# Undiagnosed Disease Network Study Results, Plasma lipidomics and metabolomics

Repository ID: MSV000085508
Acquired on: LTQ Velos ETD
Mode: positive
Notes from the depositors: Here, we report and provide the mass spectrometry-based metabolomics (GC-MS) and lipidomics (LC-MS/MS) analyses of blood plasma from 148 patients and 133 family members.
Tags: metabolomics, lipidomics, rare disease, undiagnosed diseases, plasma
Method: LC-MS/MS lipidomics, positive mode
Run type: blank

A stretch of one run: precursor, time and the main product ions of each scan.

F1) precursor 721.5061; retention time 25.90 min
703.748 -> I=100
702.836 -> I=63
661.515 -> I=46
595.419 -> I=42
704.753 -> I=36
633.286 -> I=23
591.316 -> I=17
660.469 -> I=17
663.459 -> I=16
662.566 -> I=11
397.457 -> I=10
689.519 -> I=9
531.491 -> I=9
619.375 -> I=9
675.526 -> I=9
647.452 -> I=8
477.468 -> I=8
459.289 -> I=7
653.670 -> I=7
545.351 -> I=7
617.502 -> I=7
560.990 -> I=7
685.707 -> I=7
686.556 -> I=7
575.479 -> I=7
646.336 -> I=6
311.069 -> I=6
671.522 -> I=6

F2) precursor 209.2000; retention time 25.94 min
191.079 -> I=100
148.974 -> I=68
167.060 -> I=48
182.153 -> I=41
139.177 -> I=34
153.067 -> I=19
100.098 -> I=16
163.090 -> I=14
151.058 -> I=13
177.111 -> I=11
192.060 -> I=8
135.172 -> I=7
181.164 -> I=6
190.029 -> I=5
121.122 -> I=5
123.112 -> I=4
113.025 -> I=4
167.991 -> I=3
83.048 -> I=3

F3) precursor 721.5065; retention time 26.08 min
703.665 -> I=100
702.832 -> I=75
661.564 -> I=52
595.374 -> I=38
633.544 -> I=28
704.637 -> I=22
591.417 -> I=19
689.444 -> I=18
685.276 -> I=16
660.732 -> I=15
663.567 -> I=15
675.547 -> I=14
647.219 -> I=13
662.616 -> I=13
687.192 -> I=11
547.334 -> I=9
645.577 -> I=8
451.521 -> I=7
686.235 -> I=7
533.335 -> I=7
677.520 -> I=7
465.251 -> I=7
545.443 -> I=7
575.388 -> I=7
678.597 -> I=6
671.858 -> I=6
475.212 -> I=6
339.119 -> I=6

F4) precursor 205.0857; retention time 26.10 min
149.081 -> I=100
187.082 -> I=70
188.025 -> I=35
163.984 -> I=35
145.187 -> I=31
104.052 -> I=29
135.026 -> I=28
163.103 -> I=25
161.117 -> I=20
176.992 -> I=18
105.037 -> I=17
137.088 -> I=17
159.117 -> I=17
111.051 -> I=16
146.908 -> I=9
169.917 -> I=7
95.036 -> I=6
149.842 -> I=4
97.092 -> I=4

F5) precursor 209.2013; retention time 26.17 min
191.044 -> I=100
149.004 -> I=47
167.115 -> I=30
139.053 -> I=25
181.141 -> I=10
151.179 -> I=9
177.087 -> I=9
163.134 -> I=8
100.098 -> I=7
152.159 -> I=7
153.158 -> I=7
123.099 -> I=7
192.116 -> I=6
135.133 -> I=6
137.047 -> I=6
133.075 -> I=5
168.069 -> I=5
166.164 -> I=4
124.058 -> I=4
124.977 -> I=3
113.060 -> I=3

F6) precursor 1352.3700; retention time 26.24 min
428.923 -> I=100
354.902 -> I=82
340.872 -> I=49
430.971 -> I=42
356.013 -> I=41
429.962 -> I=39
503.059 -> I=31
280.905 -> I=27
504.085 -> I=23
324.896 -> I=20
356.944 -> I=18
326.843 -> I=15
505.051 -> I=14
342.960 -> I=14
1334.138 -> I=13
341.915 -> I=11
369.005 -> I=7
282.019 -> I=7
325.921 -> I=6
1292.121 -> I=5
1306.415 -> I=5
578.045 -> I=5
1319.950 -> I=5
1318.576 -> I=4
1319.329 -> I=4
369.869 -> I=4
1322.176 -> I=4
414.950 -> I=4

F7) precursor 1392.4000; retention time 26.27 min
1374.120 -> I=100
1375.142 -> I=25
1332.171 -> I=24
1373.361 -> I=22
1360.138 -> I=16
1304.383 -> I=15
1328.371 -> I=13
1333.376 -> I=12
1330.139 -> I=12
1305.403 -> I=11
1356.138 -> I=10
1259.653 -> I=10
1347.139 -> I=9
1349.126 -> I=9
1334.150 -> I=9
1318.094 -> I=9
1261.808 -> I=8
1285.148 -> I=8
1218.040 -> I=7
1314.154 -> I=7
1277.839 -> I=7
1238.022 -> I=7
1076.937 -> I=7
1148.288 -> I=7
1268.148 -> I=7
1162.963 -> I=7
1348.184 -> I=6
1279.250 -> I=6

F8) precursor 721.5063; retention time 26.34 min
703.704 -> I=100
702.777 -> I=42
633.354 -> I=31
704.561 -> I=27
661.616 -> I=22
591.469 -> I=21
663.505 -> I=20
660.852 -> I=17
575.303 -> I=10
689.559 -> I=10
662.682 -> I=10
381.237 -> I=9
647.552 -> I=8
634.651 -> I=7
311.113 -> I=7
531.388 -> I=7
675.630 -> I=7
594.681 -> I=7
399.139 -> I=6
589.602 -> I=6
547.562 -> I=6
685.566 -> I=6
313.312 -> I=6
687.297 -> I=6
659.521 -> I=6
631.867 -> I=6
643.638 -> I=5
595.476 -> I=5

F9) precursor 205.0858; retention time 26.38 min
149.007 -> I=100
187.224 -> I=35
163.971 -> I=23
161.171 -> I=18
105.115 -> I=16
145.052 -> I=9
104.074 -> I=8
177.081 -> I=8
109.074 -> I=7
121.106 -> I=6
187.994 -> I=6
135.080 -> I=4
159.135 -> I=4
95.075 -> I=3

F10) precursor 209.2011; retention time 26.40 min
190.922 -> I=100
149.009 -> I=57
166.960 -> I=48
182.139 -> I=41
138.904 -> I=21
163.106 -> I=17
100.125 -> I=14
151.111 -> I=13
153.152 -> I=12
181.026 -> I=9
167.887 -> I=8
123.043 -> I=8
173.147 -> I=8
177.106 -> I=7
110.055 -> I=5
191.901 -> I=5
165.078 -> I=4
123.973 -> I=4
113.072 -> I=3
121.077 -> I=3

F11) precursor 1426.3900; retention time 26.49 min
429.034 -> I=100
355.114 -> I=90
340.981 -> I=50
430.060 -> I=47
503.063 -> I=39
431.049 -> I=37
356.032 -> I=28
1408.270 -> I=25
504.066 -> I=22
324.995 -> I=18
341.944 -> I=17
356.987 -> I=16
415.032 -> I=16
342.996 -> I=14
505.089 -> I=14
1407.358 -> I=13
1409.255 -> I=11
326.989 -> I=10
576.880 -> I=7
369.174 -> I=6
326.024 -> I=6
1390.297 -> I=5
416.043 -> I=5
1366.132 -> I=5
359.012 -> I=4
1392.602 -> I=4
328.959 -> I=4
1296.031 -> I=3

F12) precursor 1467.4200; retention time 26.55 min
1449.054 -> I=100
1406.776 -> I=43
1423.219 -> I=35
1450.825 -> I=33
1379.276 -> I=29
1453.080 -> I=26
1431.138 -> I=26
1405.435 -> I=25
1407.782 -> I=24
1149.209 -> I=20
1449.837 -> I=20
1393.080 -> I=19
1432.232 -> I=18
1349.065 -> I=17
1413.315 -> I=17
782.573 -> I=17
1412.560 -> I=16
1426.614 -> I=15
1257.225 -> I=13
1237.112 -> I=13
1037.196 -> I=12
1435.721 -> I=12
1421.047 -> I=12
1056.931 -> I=11
532.586 -> I=11
1211.797 -> I=11
1307.292 -> I=11
1419.722 -> I=10

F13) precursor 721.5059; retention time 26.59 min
703.603 -> I=100
702.655 -> I=55
661.257 -> I=30
633.503 -> I=24
704.703 -> I=18
685.611 -> I=15
591.344 -> I=12
686.599 -> I=12
675.610 -> I=11
663.712 -> I=10
676.552 -> I=9
647.289 -> I=9
643.591 -> I=8
459.232 -> I=8
531.333 -> I=8
533.330 -> I=8
694.636 -> I=8
687.373 -> I=7
561.317 -> I=7
413.246 -> I=7
447.237 -> I=7
688.619 -> I=7
659.630 -> I=7
632.025 -> I=7
594.404 -> I=6
590.500 -> I=6
595.393 -> I=6
671.635 -> I=6

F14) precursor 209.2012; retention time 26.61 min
191.072 -> I=100
149.065 -> I=61
182.176 -> I=46
139.092 -> I=42
167.011 -> I=40
191.979 -> I=12
151.089 -> I=11
181.048 -> I=8
134.994 -> I=8
133.074 -> I=7
163.162 -> I=6
153.109 -> I=5
150.066 -> I=5
166.188 -> I=4
167.997 -> I=4
113.063 -> I=4
177.208 -> I=4
173.219 -> I=4
109.125 -> I=3

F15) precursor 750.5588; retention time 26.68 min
551.329 -> I=100
607.391 -> I=68
495.267 -> I=56
663.460 -> I=15
695.060 -> I=7
267.081 -> I=6
737.425 -> I=6
160.904 -> I=6
653.009 -> I=6
92.936 -> I=6
97.065 -> I=6
480.965 -> I=6
349.240 -> I=6
140.110 -> I=5
299.674 -> I=5
115.122 -> I=5
413.825 -> I=5
324.068 -> I=5
704.182 -> I=5
199.979 -> I=5

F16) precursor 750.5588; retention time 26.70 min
663.361 -> I=100
732.588 -> I=20
607.309 -> I=13
733.494 -> I=10
731.721 -> I=9
690.574 -> I=6
662.482 -> I=6
715.656 -> I=5
687.754 -> I=4
692.427 -> I=4
664.241 -> I=4
718.514 -> I=3

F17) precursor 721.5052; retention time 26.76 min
703.633 -> I=100
702.645 -> I=39
661.490 -> I=39
704.604 -> I=29
689.515 -> I=27
633.531 -> I=20
685.643 -> I=18
663.506 -> I=14
662.667 -> I=13
591.340 -> I=13
686.604 -> I=12
595.417 -> I=11
381.252 -> I=10
675.746 -> I=9
660.801 -> I=9
629.765 -> I=8
647.453 -> I=8
687.549 -> I=8
675.123 -> I=7
593.562 -> I=7
531.300 -> I=6
533.291 -> I=6
580.371 -> I=6
642.524 -> I=6
255.131 -> I=6
594.502 -> I=6
397.368 -> I=5
573.502 -> I=5

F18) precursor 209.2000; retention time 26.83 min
191.003 -> I=100
148.944 -> I=46
182.104 -> I=44
166.872 -> I=35
139.102 -> I=30
163.142 -> I=14
100.110 -> I=11
153.091 -> I=8
177.168 -> I=7
151.164 -> I=5
181.029 -> I=5
113.082 -> I=4
110.056 -> I=4
152.146 -> I=4
167.994 -> I=4
135.034 -> I=4
83.066 -> I=3

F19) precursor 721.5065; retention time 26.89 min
703.618 -> I=100
702.649 -> I=53
661.389 -> I=44
704.635 -> I=31
685.436 -> I=27
633.396 -> I=21
686.607 -> I=18
647.557 -> I=15
591.288 -> I=14
687.342 -> I=13
663.517 -> I=13
662.586 -> I=12
689.238 -> I=11
533.232 -> I=11
547.333 -> I=10
671.519 -> I=10
660.687 -> I=9
575.354 -> I=8
253.149 -> I=7
629.359 -> I=7
517.421 -> I=7
415.238 -> I=6
443.321 -> I=6
227.130 -> I=6
677.544 -> I=6
664.748 -> I=6
519.605 -> I=6
531.344 -> I=6

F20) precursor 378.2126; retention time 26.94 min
262.047 -> I=100
261.044 -> I=82
280.057 -> I=66
123.081 -> I=48
360.281 -> I=45
335.159 -> I=34
305.039 -> I=34
104.090 -> I=27
99.920 -> I=27
193.076 -> I=26

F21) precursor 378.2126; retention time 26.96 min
360.272 -> I=100
319.116 -> I=41
361.130 -> I=39
99.023 -> I=25
318.143 -> I=23
248.075 -> I=19
115.024 -> I=19
101.064 -> I=19
304.164 -> I=17
271.252 -> I=17
345.987 -> I=16
97.060 -> I=16
342.179 -> I=15
315.201 -> I=14
320.152 -> I=14
155.057 -> I=13
123.024 -> I=12
262.045 -> I=12
279.942 -> I=9
111.042 -> I=9
368.994 -> I=9
350.113 -> I=9
337.193 -> I=9
343.130 -> I=8
301.098 -> I=8
157.081 -> I=8
317.038 -> I=7
137.173 -> I=7

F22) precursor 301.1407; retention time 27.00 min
283.137 -> I=100
241.142 -> I=43
245.010 -> I=42
213.096 -> I=33
284.159 -> I=30
243.113 -> I=26
170.928 -> I=24
255.084 -> I=23
259.097 -> I=21
139.073 -> I=16
197.054 -> I=16
269.096 -> I=15
272.198 -> I=15
163.158 -> I=13
153.109 -> I=13
227.246 -> I=12
242.063 -> I=10
229.038 -> I=10
258.315 -> I=10
282.143 -> I=9
251.201 -> I=9
175.092 -> I=9
191.025 -> I=8
137.089 -> I=8
123.067 -> I=8
201.161 -> I=7
97.096 -> I=7
211.043 -> I=7

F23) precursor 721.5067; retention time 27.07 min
703.692 -> I=100
702.665 -> I=58
661.497 -> I=31
704.696 -> I=28
633.464 -> I=23
686.821 -> I=20
591.421 -> I=15
647.332 -> I=14
663.445 -> I=13
660.575 -> I=10
712.677 -> I=10
662.616 -> I=9
643.687 -> I=9
685.820 -> I=8
675.648 -> I=8
441.273 -> I=7
685.185 -> I=7
551.319 -> I=7
689.728 -> I=7
658.653 -> I=7
665.187 -> I=6
688.907 -> I=6
671.817 -> I=5
657.392 -> I=5
327.097 -> I=5
409.404 -> I=5
674.809 -> I=5
531.169 -> I=5

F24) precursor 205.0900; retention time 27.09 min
148.892 -> I=100
187.162 -> I=57
163.166 -> I=40
103.959 -> I=25
105.081 -> I=21
163.907 -> I=20
177.136 -> I=12
147.051 -> I=10
109.144 -> I=9
188.136 -> I=7
142.867 -> I=6
145.023 -> I=5
123.147 -> I=4
158.944 -> I=4
135.065 -> I=3
112.121 -> I=3

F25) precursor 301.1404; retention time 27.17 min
283.145 -> I=100
284.113 -> I=46
241.198 -> I=33
245.176 -> I=26
240.220 -> I=20
242.301 -> I=20
153.110 -> I=18
171.218 -> I=17
227.121 -> I=13
113.100 -> I=12
115.142 -> I=12
243.241 -> I=11
256.185 -> I=10
137.083 -> I=10
213.251 -> I=10
173.143 -> I=10
155.060 -> I=9
123.154 -> I=9
259.254 -> I=8
197.072 -> I=8
257.224 -> I=8
229.078 -> I=7
167.168 -> I=7
95.099 -> I=7
114.099 -> I=7
195.036 -> I=6
140.013 -> I=6
273.122 -> I=6

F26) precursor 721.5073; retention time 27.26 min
703.565 -> I=100
661.446 -> I=40
702.526 -> I=34
663.425 -> I=23
704.627 -> I=23
633.456 -> I=14
685.651 -> I=13
647.352 -> I=13
591.235 -> I=13
686.616 -> I=12
689.352 -> I=11
312.971 -> I=11
660.690 -> I=9
687.479 -> I=9
675.536 -> I=9
665.473 -> I=8
351.071 -> I=8
684.786 -> I=8
643.066 -> I=8
553.345 -> I=8
662.347 -> I=7
658.795 -> I=7
251.095 -> I=7
579.379 -> I=6
385.144 -> I=6
679.921 -> I=6
477.410 -> I=6
515.318 -> I=6

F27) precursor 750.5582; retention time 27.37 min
551.329 -> I=100
607.391 -> I=66
495.266 -> I=57
663.456 -> I=11
732.767 -> I=8
731.773 -> I=8
529.613 -> I=5
459.651 -> I=5
392.851 -> I=5
137.098 -> I=5
325.090 -> I=5
123.041 -> I=5
192.197 -> I=5
404.112 -> I=4
223.095 -> I=4
223.101 -> I=4

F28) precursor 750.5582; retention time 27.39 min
663.374 -> I=100
732.583 -> I=33
607.344 -> I=12
662.748 -> I=10
733.605 -> I=9
690.733 -> I=6
715.587 -> I=6
731.451 -> I=5
692.482 -> I=4
691.688 -> I=4
718.439 -> I=3

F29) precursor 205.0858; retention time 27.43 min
148.991 -> I=100
187.080 -> I=30
163.171 -> I=26
177.228 -> I=20
187.965 -> I=18
163.946 -> I=15
158.978 -> I=12
109.062 -> I=11
135.091 -> I=11
105.077 -> I=9
121.102 -> I=8
123.156 -> I=7
160.914 -> I=7
131.171 -> I=6
99.067 -> I=5
109.917 -> I=5
144.945 -> I=4
100.080 -> I=3
132.025 -> I=3
107.062 -> I=3

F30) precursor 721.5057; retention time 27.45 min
703.645 -> I=100
661.407 -> I=48
702.726 -> I=47
704.587 -> I=31
633.395 -> I=20
591.361 -> I=17
685.582 -> I=17
595.565 -> I=11
662.537 -> I=11
531.342 -> I=10
663.479 -> I=10
594.344 -> I=10
647.526 -> I=10
387.269 -> I=8
533.372 -> I=8
643.540 -> I=7
675.695 -> I=7
385.288 -> I=7
689.523 -> I=7
711.931 -> I=7
487.259 -> I=7
573.364 -> I=6
489.428 -> I=6
686.637 -> I=6
620.385 -> I=6
676.587 -> I=6
551.542 -> I=6
549.390 -> I=6

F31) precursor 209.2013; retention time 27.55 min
191.022 -> I=100
149.006 -> I=71
138.968 -> I=35
182.159 -> I=34
167.025 -> I=22
153.124 -> I=12
100.133 -> I=10
176.958 -> I=9
150.993 -> I=9
135.086 -> I=8
166.152 -> I=6
163.045 -> I=6
181.125 -> I=5
113.080 -> I=5
127.015 -> I=5
192.118 -> I=5
152.122 -> I=4
149.953 -> I=4

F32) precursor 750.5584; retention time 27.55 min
551.329 -> I=100
607.391 -> I=65
495.266 -> I=50
732.764 -> I=27
750.557 -> I=17
663.456 -> I=11
382.402 -> I=6
655.975 -> I=5
192.083 -> I=5
612.025 -> I=5
307.908 -> I=4
436.232 -> I=4
325.864 -> I=4
399.684 -> I=4
618.148 -> I=4
625.892 -> I=4
110.085 -> I=4
668.904 -> I=4
161.919 -> I=4

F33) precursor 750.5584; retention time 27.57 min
663.346 -> I=100
732.654 -> I=26
750.568 -> I=20
607.406 -> I=9
731.734 -> I=8
733.617 -> I=8
662.437 -> I=7
692.445 -> I=5
690.445 -> I=3
656.382 -> I=3

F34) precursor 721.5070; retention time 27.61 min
703.578 -> I=100
702.644 -> I=59
661.614 -> I=33
704.672 -> I=25
660.960 -> I=17
685.481 -> I=14
663.597 -> I=12
633.442 -> I=11
647.226 -> I=10
591.410 -> I=9
689.495 -> I=9
643.585 -> I=9
659.736 -> I=9
662.473 -> I=8
595.381 -> I=8
675.569 -> I=8
594.495 -> I=7
343.162 -> I=7
309.327 -> I=7
563.748 -> I=6
687.484 -> I=6
443.261 -> I=6
255.083 -> I=6
369.147 -> I=5
431.225 -> I=5
692.705 -> I=5
567.461 -> I=5
634.646 -> I=5

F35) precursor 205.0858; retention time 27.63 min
149.050 -> I=100
187.078 -> I=35
164.041 -> I=18
163.133 -> I=17
177.106 -> I=15
134.963 -> I=13
161.075 -> I=9
187.925 -> I=5
104.109 -> I=5
109.115 -> I=5
105.120 -> I=5
119.135 -> I=4
69.103 -> I=3
137.152 -> I=3

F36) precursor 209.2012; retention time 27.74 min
191.023 -> I=100
148.948 -> I=58
182.101 -> I=44
167.065 -> I=38
139.083 -> I=27
153.047 -> I=12
100.097 -> I=12
163.046 -> I=11
177.143 -> I=10
152.105 -> I=9
166.137 -> I=9
151.026 -> I=8
192.084 -> I=7
181.099 -> I=5
110.040 -> I=5
168.086 -> I=5
135.023 -> I=4
137.078 -> I=3

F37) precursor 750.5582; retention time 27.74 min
551.329 -> I=100
607.392 -> I=77
495.268 -> I=58
750.548 -> I=19
663.452 -> I=17
732.766 -> I=10
273.920 -> I=6
506.793 -> I=6
646.008 -> I=5
318.298 -> I=5
651.799 -> I=5
121.918 -> I=5
656.811 -> I=5
493.866 -> I=5
204.793 -> I=5
199.904 -> I=5
560.367 -> I=5
118.028 -> I=4
182.172 -> I=4
182.182 -> I=4

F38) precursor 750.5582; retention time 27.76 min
663.436 -> I=100
732.676 -> I=27
731.718 -> I=13
607.392 -> I=12
733.683 -> I=11
662.753 -> I=8
690.609 -> I=5
692.560 -> I=4
715.694 -> I=4
687.517 -> I=3
673.573 -> I=3
606.690 -> I=3

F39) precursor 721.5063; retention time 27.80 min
703.601 -> I=100
702.715 -> I=57
661.433 -> I=42
704.678 -> I=34
647.335 -> I=24
591.267 -> I=16
663.549 -> I=14
632.777 -> I=13
660.796 -> I=12
688.860 -> I=12
633.630 -> I=11
595.294 -> I=11
689.659 -> I=10
665.566 -> I=9
675.704 -> I=9
671.737 -> I=9
662.674 -> I=9
520.958 -> I=8
634.784 -> I=8
686.854 -> I=7
659.236 -> I=7
507.138 -> I=7
589.495 -> I=7
297.247 -> I=7
685.908 -> I=6
645.218 -> I=6
531.246 -> I=6
594.402 -> I=6

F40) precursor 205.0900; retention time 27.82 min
148.974 -> I=100
187.157 -> I=89
163.152 -> I=33
145.028 -> I=21
146.995 -> I=21
161.082 -> I=20
135.013 -> I=18
177.005 -> I=16
104.110 -> I=15
105.097 -> I=14
185.191 -> I=12
123.080 -> I=11
131.050 -> I=8
95.104 -> I=8
164.001 -> I=7
188.130 -> I=5
133.144 -> I=5

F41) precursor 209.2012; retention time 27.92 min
191.052 -> I=100
148.981 -> I=52
167.021 -> I=50
138.999 -> I=44
182.158 -> I=40
151.087 -> I=13
100.128 -> I=12
192.169 -> I=9
163.126 -> I=8
135.087 -> I=8
153.100 -> I=8
166.150 -> I=7
124.069 -> I=4
123.001 -> I=4
150.064 -> I=3
167.849 -> I=3

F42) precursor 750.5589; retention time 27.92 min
551.329 -> I=100
607.391 -> I=76
495.266 -> I=52
663.452 -> I=17
622.926 -> I=5
724.061 -> I=5
167.881 -> I=5
137.170 -> I=4
116.072 -> I=4
276.832 -> I=4

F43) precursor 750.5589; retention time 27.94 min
663.271 -> I=100
732.662 -> I=22
731.916 -> I=12
607.377 -> I=10
733.636 -> I=7
692.478 -> I=4
718.262 -> I=4
690.542 -> I=4
663.877 -> I=3

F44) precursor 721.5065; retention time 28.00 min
703.610 -> I=100
702.744 -> I=61
661.497 -> I=41
704.515 -> I=31
663.365 -> I=19
591.246 -> I=18
633.517 -> I=17
675.577 -> I=14
647.035 -> I=14
686.425 -> I=13
685.387 -> I=12
645.411 -> I=11
688.571 -> I=10
385.190 -> I=9
689.376 -> I=9
559.333 -> I=7
660.608 -> I=7
548.533 -> I=7
417.153 -> I=7
629.593 -> I=7
632.879 -> I=7
589.291 -> I=6
441.185 -> I=6
459.211 -> I=6
477.334 -> I=6
671.376 -> I=6
631.667 -> I=6
545.332 -> I=6

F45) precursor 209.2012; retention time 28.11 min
191.030 -> I=100
182.126 -> I=46
148.960 -> I=41
167.118 -> I=31
139.162 -> I=31
163.087 -> I=10
153.149 -> I=10
166.080 -> I=9
100.105 -> I=9
151.128 -> I=8
177.169 -> I=7
123.088 -> I=6
192.150 -> I=6
135.106 -> I=5
152.189 -> I=5
83.116 -> I=4
173.072 -> I=4

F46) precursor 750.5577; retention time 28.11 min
551.329 -> I=100
607.392 -> I=59
495.267 -> I=41
663.457 -> I=14
123.080 -> I=6
209.198 -> I=5
209.966 -> I=4
399.825 -> I=4
158.187 -> I=4
184.004 -> I=4

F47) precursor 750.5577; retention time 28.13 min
663.362 -> I=100
732.566 -> I=22
607.279 -> I=12
662.673 -> I=10
731.684 -> I=9
733.572 -> I=7
715.807 -> I=5
690.427 -> I=5
692.431 -> I=4
718.440 -> I=4

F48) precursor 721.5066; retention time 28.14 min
195.100 -> I=100
123.042 -> I=94
181.083 -> I=88
197.079 -> I=84
109.102 -> I=81
211.094 -> I=79
239.125 -> I=51
309.169 -> I=43
579.346 -> I=40
591.299 -> I=40
209.080 -> I=40
255.118 -> I=39
674.373 -> I=39
452.827 -> I=38
140.155 -> I=37
371.783 -> I=36
97.065 -> I=36
538.161 -> I=35
576.165 -> I=33
567.345 -> I=33
428.096 -> I=32
415.421 -> I=32

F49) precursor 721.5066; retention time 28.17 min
703.674 -> I=100
702.793 -> I=60
661.348 -> I=59
704.636 -> I=31
663.581 -> I=23
712.545 -> I=14
643.617 -> I=13
591.302 -> I=13
443.273 -> I=12
685.739 -> I=12
647.515 -> I=12
633.363 -> I=12
675.649 -> I=10
689.136 -> I=10
679.360 -> I=9
531.333 -> I=8
477.185 -> I=8
589.384 -> I=8
662.531 -> I=8
383.276 -> I=7
517.375 -> I=7
595.050 -> I=6
632.674 -> I=6
532.928 -> I=6
607.446 -> I=6
678.028 -> I=5
559.337 -> I=5
645.128 -> I=5

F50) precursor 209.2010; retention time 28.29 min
191.013 -> I=100
148.948 -> I=57
182.188 -> I=42
167.112 -> I=40
139.094 -> I=24
151.129 -> I=13
100.117 -> I=11
191.905 -> I=9
135.137 -> I=9
163.075 -> I=8
153.143 -> I=8
166.184 -> I=7
177.154 -> I=5
121.129 -> I=5
109.099 -> I=4
165.076 -> I=4

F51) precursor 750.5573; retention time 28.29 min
551.329 -> I=100
607.393 -> I=66
495.265 -> I=51
663.454 -> I=22
577.572 -> I=5
542.183 -> I=5
441.219 -> I=5
152.155 -> I=5
99.046 -> I=5
287.254 -> I=4
94.994 -> I=4
